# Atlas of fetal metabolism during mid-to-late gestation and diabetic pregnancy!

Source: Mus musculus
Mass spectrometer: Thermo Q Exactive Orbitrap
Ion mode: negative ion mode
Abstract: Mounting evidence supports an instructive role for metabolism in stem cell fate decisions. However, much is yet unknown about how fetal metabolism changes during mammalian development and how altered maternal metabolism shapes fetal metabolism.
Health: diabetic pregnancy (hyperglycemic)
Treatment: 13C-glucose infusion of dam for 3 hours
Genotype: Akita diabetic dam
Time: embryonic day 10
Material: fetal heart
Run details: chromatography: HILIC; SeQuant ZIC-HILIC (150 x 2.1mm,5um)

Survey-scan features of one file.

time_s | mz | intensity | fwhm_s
205 | 166.9567 | 2.0e4 | 25
205 | 256.0596 | 2.0e4 | 31
208 | 198.0040 | 1.7e5 | 12
208 | 182.9552 | 1.1e5 | 70
208 | 125.8991 | 7.0e4 | 31
208 | 218.1389 | 5.8e4 | 28
208 | 128.0093 | 4.7e4 | 22
208 | 128.9408 | 4.1e4 | 25
208 | 212.0019 | 3.9e4 | 16
208 | 160.0145 | 3.8e4 | 15
208 | 216.9400 | 3.4e4 | 31
208 | 114.0188 | 3.2e4 | 41
208 | 138.9866 | 2.4e4 | 40
208 | 218.1474 | 2.0e4 | 37
208 | 128.0708 | 1.8e4 | 44
211 | 120.9934 | 3.3e5 | 19
211 | 436.1148 | 1.9e5 | 37
211 | 198.0768 | 1.9e5 | 60
211 | 200.0020 | 1.8e5 | 28
211 | 90.0177 | 1.3e5 | 37
211 | 182.9376 | 1.3e5 | 13
211 | 198.9539 | 8.9e4 | 103
211 | 429.1914 | 7.2e4 | 53
211 | 218.0689 | 6.8e4 | 31
211 | 163.0708 | 3.9e4 | 40
211 | 399.0583 | 3.5e4 | 47
211 | 262.0674 | 3.4e4 | 47
211 | 166.0307 | 2.5e4 | 28
211 | 451.1738 | 2.4e4 | 31
211 | 456.2357 | 2.4e4 | 44
211 | 459.1959 | 2.4e4 | 28
211 | 224.0829 | 2.0e4 | 47
215 | 437.2144 | 3.3e5 | 44
215 | 114.0550 | 2.5e5 | 60
215 | 400.0547 | 1.2e5 | 50
215 | 322.0774 | 1.2e5 | 53
215 | 463.1952 | 6.2e4 | 90
215 | 704.3940 | 4.7e4 | 47
215 | 180.0296 | 4.3e4 | 50
215 | 325.1077 | 4.1e4 | 53
215 | 201.0957 | 3.2e4 | 44
215 | 249.1082 | 2.2e4 | 50
215 | 269.0799 | 2.2e4 | 35
215 | 163.0269 | 2.0e4 | 25
218 | 240.0854 | 1.7e5 | 53
218 | 392.0691 | 1.0e5 | 54
218 | 177.0763 | 9.2e4 | 97
218 | 259.0146 | 6.4e4 | 53
218 | 88.0393 | 6.3e4 | 53
218 | 218.0923 | 5.0e4 | 34
218 | 218.1144 | 4.5e4 | 32
218 | 344.1117 | 4.2e4 | 32
218 | 144.0293 | 4.1e4 | 60
218 | 215.0673 | 3.2e4 | 44
218 | 275.1072 | 2.6e4 | 53
218 | 445.2004 | 2.6e4 | 31
218 | 254.0803 | 2.5e4 | 50
218 | 203.0923 | 2.4e4 | 61
218 | 256.0941 | 2.1e4 | 19
218 | 218.0597 | 2.1e4 | 37
218 | 269.2126 | 1.6e4 | 12
221 | 221.0301 | 2.6e5 | 38
221 | 517.2339 | 2.0e5 | 75
221 | 124.9999 | 1.7e5 | 41
221 | 440.1413 | 1.2e5 | 32
221 | 182.8986 | 1.2e5 | 37
221 | 218.0175 | 5.4e4 | 34
221 | 146.0813 | 4.5e4 | 53
221 | 218.1122 | 4.5e4 | 41
221 | 432.1183 | 3.2e4 | 35
221 | 321.0810 | 3.0e4 | 41
221 | 163.0176 | 2.2e4 | 19
221 | 105.0546 | 2.2e4 | 37
224 | 462.1921 | 2.7e5 | 78
224 | 258.9213 | 7.8e4 | 110
224 | 165.0297 | 3.4e4 | 41
224 | 284.9414 | 3.0e4 | 13
224 | 269.1337 | 2.8e4 | 16
224 | 201.9936 | 2.7e4 | 32
224 | 202.0719 | 2.6e4 | 38
224 | 219.1007 | 2.3e4 | 34
224 | 188.0561 | 2.3e4 | 48
224 | 270.1463 | 2.0e4 | 25
224 | 401.0561 | 1.8e4 | 31
227 | 117.0184 | 2.5e5 | 45
227 | 164.0017 | 1.2e5 | 39
227 | 330.0868 | 1.2e5 | 22
227 | 208.1187 | 1.1e5 | 41
227 | 276.9320 | 5.9e4 | 81
227 | 258.1135 | 5.4e4 | 60
227 | 256.1558 | 4.6e4 | 22
227 | 182.9807 | 4.1e4 | 79
227 | 214.9880 | 2.4e4 | 25
227 | 164.9544 | 1.9e4 | 25
227 | 155.1071 | 1.8e4 | 32
230 | 112.0506 | 3.1e5 | 38
230 | 281.0993 | 1.2e5 | 63
230 | 107.0598 | 5.7e4 | 60
230 | 170.0202 | 4.4e4 | 32
230 | 137.9397 | 2.6e4 | 213
230 | 479.1246 | 2.3e4 | 31
230 | 100.0030 | 2.3e4 | 22
230 | 590.1454 | 2.1e4 | 22
230 | 186.0109 | 2.0e4 | 19
230 | 404.9957 | 1.9e4 | 38
230 | 243.0873 | 1.9e4 | 26
233 | 142.0501 | 2.1e5 | 51
233 | 190.0716 | 1.9e5 | 45
233 | 158.0815 | 1.7e5 | 51
233 | 385.1292 | 1.4e5 | 26
233 | 103.0351 | 6.6e4 | 13
233 | 149.0447 | 6.1e4 | 48
233 | 339.9834 | 5.6e4 | 26
233 | 400.1382 | 3.7e4 | 29
233 | 195.0660 | 2.7e4 | 32
237 | 175.0607 | 8.4e4 | 83
237 | 402.1538 | 8.0e4 | 29
237 | 314.1014 | 6.8e4 | 26
237 | 189.0036 | 5.5e4 | 35
237 | 182.9746 | 4.7e4 | 222
237 | 103.0516 | 4.3e4 | 19
237 | 326.1248 | 3.6e4 | 54
237 | 93.0003 | 3.4e4 | 22
237 | 398.1223 | 2.4e4 | 13
237 | 187.9995 | 2.1e4 | 16
237 | 446.1606 | 2.1e4 | 19
237 | 203.1035 | 2.0e4 | 13
237 | 129.9994 | 2.0e4 | 26
237 | 254.0704 | 1.8e4 | 22
237 | 166.0250 | 1.5e4 | 13
240 | 167.0343 | 7.6e4 | 35
240 | 224.0597 | 2.9e4 | 35
240 | 197.0581 | 2.7e4 | 38
240 | 189.0302 | 2.6e4 | 42
240 | 193.0817 | 2.1e4 | 22
243 | 139.9981 | 2.4e5 | 26
243 | 179.0111 | 1.1e5 | 39
243 | 235.0724 | 8.8e4 | 26
243 | 491.1821 | 7.5e4 | 57
243 | 103.0246 | 4.1e4 | 39
243 | 232.0286 | 3.8e4 | 32
243 | 184.0457 | 3.6e4 | 42
243 | 103.0454 | 3.4e4 | 19
243 | 164.1260 | 3.2e4 | 23
243 | 298.1064 | 3.1e4 | 48
243 | 305.0884 | 2.7e4 | 26
243 | 301.1198 | 2.3e4 | 35
243 | 282.0754 | 2.0e4 | 29
246 | 82.9530 | 3.0e5 | 20
246 | 182.8970 | 1.2e5 | 61
246 | 302.0652 | 1.2e5 | 13
246 | 148.0606 | 1.2e5 | 35
246 | 103.0109 | 1.1e5 | 35
246 | 292.1407 | 1.1e5 | 32
246 | 103.0281 | 7.8e4 | 39
246 | 103.0426 | 7.3e4 | 39
246 | 202.9879 | 6.9e4 | 35
246 | 147.0443 | 6.7e4 | 29
246 | 105.0433 | 6.7e4 | 42
246 | 150.0222 | 5.6e4 | 38
246 | 327.0239 | 5.4e4 | 13
246 | 103.0528 | 4.6e4 | 32
246 | 256.9196 | 4.1e4 | 22
246 | 243.0622 | 3.8e4 | 32
246 | 350.1097 | 3.8e4 | 45
246 | 169.0866 | 3.3e4 | 83
246 | 287.1617 | 2.9e4 | 58
246 | 410.0879 | 2.7e4 | 23
246 | 191.0749 | 2.3e4 | 26
246 | 257.1510 | 2.3e4 | 26
249 | 89.0193 | 3.1e5 | 26
249 | 89.0282 | 2.2e5 | 38
249 | 89.0111 | 1.8e5 | 13
249 | 84.9501 | 1.0e5 | 23
249 | 198.0153 | 6.2e4 | 29
249 | 125.8992 | 6.2e4 | 35
249 | 103.0322 | 4.6e4 | 32
249 | 126.0187 | 4.6e4 | 39
249 | 103.0466 | 4.0e4 | 23
249 | 321.1492 | 3.8e4 | 48
249 | 300.1245 | 3.6e4 | 51
249 | 255.0642 | 2.5e4 | 16
249 | 196.0739 | 2.3e4 | 16
249 | 142.0356 | 2.2e4 | 42
249 | 164.0574 | 2.1e4 | 23
253 | 371.0346 | 3.4e5 | 51
253 | 239.0401 | 2.4e5 | 35
253 | 215.1286 | 2.4e5 | 60
253 | 94.9892 | 1.3e5 | 39
253 | 103.0664 | 1.1e5 | 42
253 | 245.0780 | 1.1e5 | 29
253 | 216.0875 | 7.9e4 | 51
253 | 193.0502 | 6.5e4 | 35
253 | 338.0374 | 5.1e4 | 26
253 | 323.1727 | 4.8e4 | 39
253 | 180.0331 | 4.5e4 | 38
253 | 156.0659 | 4.4e4 | 113
253 | 279.1259 | 4.4e4 | 19
253 | 261.0222 | 4.0e4 | 29
253 | 199.0279 | 3.9e4 | 39
253 | 162.0765 | 3.4e4 | 26
253 | 296.1002 | 3.3e4 | 58
253 | 161.0638 | 3.1e4 | 70
253 | 263.0946 | 2.7e4 | 16
256 | 186.0767 | 2.8e5 | 42
256 | 337.1443 | 2.4e5 | 51
256 | 201.0573 | 1.9e5 | 29
256 | 167.0570 | 1.7e5 | 281
256 | 92.0566 | 1.4e5 | 29
256 | 92.0095 | 1.3e5 | 22
256 | 71.0127 | 1.2e5 | 61
256 | 206.0464 | 1.1e5 | 104
256 | 250.0369 | 1.0e5 | 101
256 | 103.0500 | 8.8e4 | 26
256 | 90.0357 | 8.8e4 | 29
256 | 115.0196 | 5.8e4 | 38
256 | 122.9665 | 5.7e4 | 104
256 | 238.0440 | 5.6e4 | 29
256 | 460.1764 | 4.9e4 | 61
256 | 174.0402 | 3.6e4 | 55
256 | 199.0379 | 2.9e4 | 23
256 | 309.1128 | 2.7e4 | 48
256 | 199.0721 | 2.4e4 | 26
256 | 188.9389 | 2.2e4 | 86
256 | 168.0660 | 2.2e4 | 22
256 | 164.0938 | 2.1e4 | 16
259 | 503.2187 | 3.7e5 | 54
259 | 89.0269 | 3.3e5 | 35
259 | 89.0293 | 2.9e5 | 29
259 | 233.0838 | 2.0e5 | 29
259 | 181.0267 | 1.9e5 | 61
259 | 133.0495 | 1.1e5 | 42
259 | 94.0375 | 9.5e4 | 26
259 | 164.0346 | 7.3e4 | 38
259 | 251.1057 | 6.6e4 | 48
259 | 317.0175 | 6.1e4 | 35
259 | 382.0538 | 5.8e4 | 35
259 | 377.1424 | 4.5e4 | 110
259 | 200.0608 | 4.2e4 | 26
259 | 137.0235 | 4.2e4 | 35
259 | 178.0538 | 3.9e4 | 22
259 | 179.0555 | 3.8e4 | 35
259 | 110.0237 | 3.6e4 | 54
259 | 188.0607 | 3.6e4 | 19
259 | 285.0806 | 3.4e4 | 45
259 | 166.0770 | 3.1e4 | 83
259 | 165.9967 | 2.9e4 | 178
259 | 167.0532 | 2.9e4 | 161
259 | 204.9849 | 2.4e4 | 29
259 | 135.0823 | 2.4e4 | 16
259 | 301.1408 | 2.3e4 | 42
259 | 166.0654 | 2.1e4 | 45
259 | 289.9860 | 1.9e4 | 19
262 | 178.0252 | 1.0e5 | 35
262 | 448.1765 | 6.6e4 | 64
262 | 223.0393 | 5.6e4 | 32
262 | 232.0875 | 4.9e4 | 26
262 | 154.9466 | 4.7e4 | 32
262 | 275.5958 | 4.2e4 | 25
262 | 204.0511 | 4.2e4 | 35
262 | 291.9965 | 3.2e4 | 19
262 | 238.0140 | 2.9e4 | 26
262 | 501.2029 | 2.6e4 | 29
262 | 236.0938 | 2.6e4 | 22
266 | 162.0223 | 2.0e5 | 35
266 | 189.0560 | 1.4e5 | 26
266 | 115.0026 | 1.3e5 | 67
266 | 224.0223 | 1.1e5 | 19
266 | 182.9883 | 1.1e5 | 41
266 | 182.9351 | 1.0e5 | 19
266 | 485.2079 | 8.2e4 | 45
266 | 130.0692 | 6.1e4 | 25
266 | 359.1254 | 5.6e4 | 48
266 | 103.0271 | 5.3e4 | 22
266 | 243.1240 | 4.9e4 | 32
266 | 328.0458 | 4.4e4 | 35
266 | 193.0616 | 4.2e4 | 29
266 | 269.9796 | 4.2e4 | 19
266 | 366.9636 | 3.4e4 | 16
266 | 357.0085 | 3.2e4 | 45
266 | 185.0451 | 3.0e4 | 41
266 | 349.1443 | 2.7e4 | 29
266 | 457.1867 | 2.6e4 | 26
266 | 134.9722 | 2.6e4 | 16
266 | 245.1032 | 2.3e4 | 41
269 | 170.9963 | 2.3e5 | 160
269 | 288.9865 | 2.2e5 | 29
269 | 168.0494 | 1.6e5 | 281
269 | 270.9759 | 1.2e5 | 29
269 | 135.0305 | 8.4e4 | 57
269 | 171.0041 | 7.8e4 | 41
269 | 238.1278 | 7.1e4 | 113
269 | 210.0439 | 6.3e4 | 29
269 | 130.0915 | 6.0e4 | 35
269 | 287.9901 | 5.7e4 | 29
269 | 92.0453 | 4.3e4 | 19
269 | 246.9618 | 3.3e4 | 203
269 | 219.0774 | 2.9e4 | 16
269 | 181.0171 | 2.9e4 | 13
269 | 152.0346 | 2.5e4 | 120
269 | 210.0804 | 2.3e4 | 54
269 | 231.1238 | 2.2e4 | 48
269 | 113.0598 | 1.9e4 | 57
272 | 172.9573 | 2.4e5 | 35
272 | 226.0833 | 1.3e5 | 32
272 | 207.0771 | 1.2e5 | 22
272 | 295.0973 | 1.0e5 | 25
272 | 92.0105 | 7.8e4 | 32
272 | 89.0373 | 7.0e4 | 35
272 | 130.0812 | 5.7e4 | 16
272 | 270.1023 | 5.5e4 | 25
272 | 125.8993 | 5.3e4 | 25
272 | 158.0451 | 4.6e4 | 41
272 | 159.0291 | 4.5e4 | 61
272 | 304.0530 | 4.4e4 | 13
272 | 78.9943 | 4.2e4 | 25
272 | 232.9245 | 3.2e4 | 29
272 | 192.9977 | 3.2e4 | 19
272 | 218.0669 | 2.6e4 | 32
275 | 197.0217 | 3.4e5 | 35
275 | 116.0343 | 1.9e5 | 54
275 | 268.9465 | 1.9e5 | 16
275 | 161.0448 | 1.4e5 | 47
275 | 172.0609 | 1.1e5 | 44
275 | 130.1020 | 7.4e4 | 25
275 | 302.0009 | 6.6e4 | 16
275 | 163.0605 | 6.0e4 | 117
275 | 154.0249 | 5.7e4 | 38
275 | 242.1000 | 5.4e4 | 35
275 | 174.0767 | 5.3e4 | 35
275 | 348.0917 | 5.0e4 | 25
275 | 379.0568 | 4.1e4 | 29
275 | 213.1131 | 4.1e4 | 51
275 | 170.1009 | 3.6e4 | 126
275 | 193.0713 | 3.6e4 | 35
275 | 131.0834 | 2.8e4 | 35
275 | 130.0966 | 2.5e4 | 22
275 | 306.0688 | 2.5e4 | 13
275 | 347.1115 | 2.3e4 | 19
275 | 142.9952 | 1.9e4 | 28
279 | 103.0139 | 1.7e5 | 28
279 | 264.1093 | 1.0e5 | 35
279 | 144.0657 | 7.1e4 | 35
279 | 137.0267 | 6.5e4 | 263
279 | 223.0107 | 6.1e4 | 19
279 | 395.1940 | 4.6e4 | 48
279 | 259.1667 | 3.9e4 | 35
279 | 182.9994 | 3.7e4 | 28
279 | 257.0894 | 2.6e4 | 29
279 | 93.0336 | 2.2e4 | 143
279 | 269.2491 | 2.1e4 | 69
279 | 308.0738 | 1.8e4 | 29
282 | 89.0003 | 2.5e5 | 12
282 | 119.0340 | 2.3e5 | 57
282 | 89.0350 | 2.1e5 | 19
282 | 182.9368 | 1.4e5 | 32
282 | 160.0972 | 1.4e5 | 35
282 | 158.1179 | 1.1e5 | 35
282 | 130.0704 | 8.9e4 | 29
282 | 130.0815 | 5.8e4 | 19
282 | 184.9336 | 4.6e4 | 44
282 | 150.0165 | 4.0e4 | 35
282 | 156.9883 | 3.8e4 | 19
282 | 306.0585 | 3.7e4 | 22
282 | 235.0825 | 3.6e4 | 35
282 | 302.0361 | 3.3e4 | 22
282 | 166.0302 | 3.0e4 | 69
282 | 184.9904 | 3.0e4 | 16
282 | 449.1791 | 2.5e4 | 35
282 | 220.1190 | 2.4e4 | 32
282 | 130.0660 | 2.4e4 | 35
282 | 322.1148 | 2.3e4 | 25
282 | 198.0042 | 2.3e4 | 47
282 | 570.2610 | 2.0e4 | 19
282 | 301.1408 | 1.6e4 | 32
282 | 143.0116 | 1.5e4 | 28
285 | 130.1256 | 7.7e4 | 35
285 | 300.1205 | 6.8e4 | 32
285 | 130.1043 | 6.2e4 | 28
285 | 182.0653 | 6.1e4 | 35
285 | 236.9800 | 5.8e4 | 22
285 | 444.1991 | 4.1e4 | 32
285 | 213.0125 | 4.0e4 | 32
285 | 130.1064 | 2.9e4 | 22
285 | 179.9581 | 2.9e4 | 22
285 | 320.0850 | 2.9e4 | 19
285 | 283.0891 | 2.6e4 | 16
285 | 247.0930 | 2.1e4 | 12
285 | 355.1878 | 1.5e4 | 19
288 | 280.0791 | 2.2e5 | 25
288 | 365.1391 | 1.4e5 | 44
288 | 328.1000 | 9.8e4 | 13
288 | 220.0929 | 6.5e4 | 32
288 | 281.0631 | 6.2e4 | 22
288 | 265.1045 | 4.8e4 | 19
288 | 150.9203 | 4.8e4 | 25
288 | 186.9052 | 3.1e4 | 16
288 | 322.0693 | 2.8e4 | 12
288 | 208.0725 | 2.5e4 | 25
288 | 231.0987 | 2.5e4 | 22
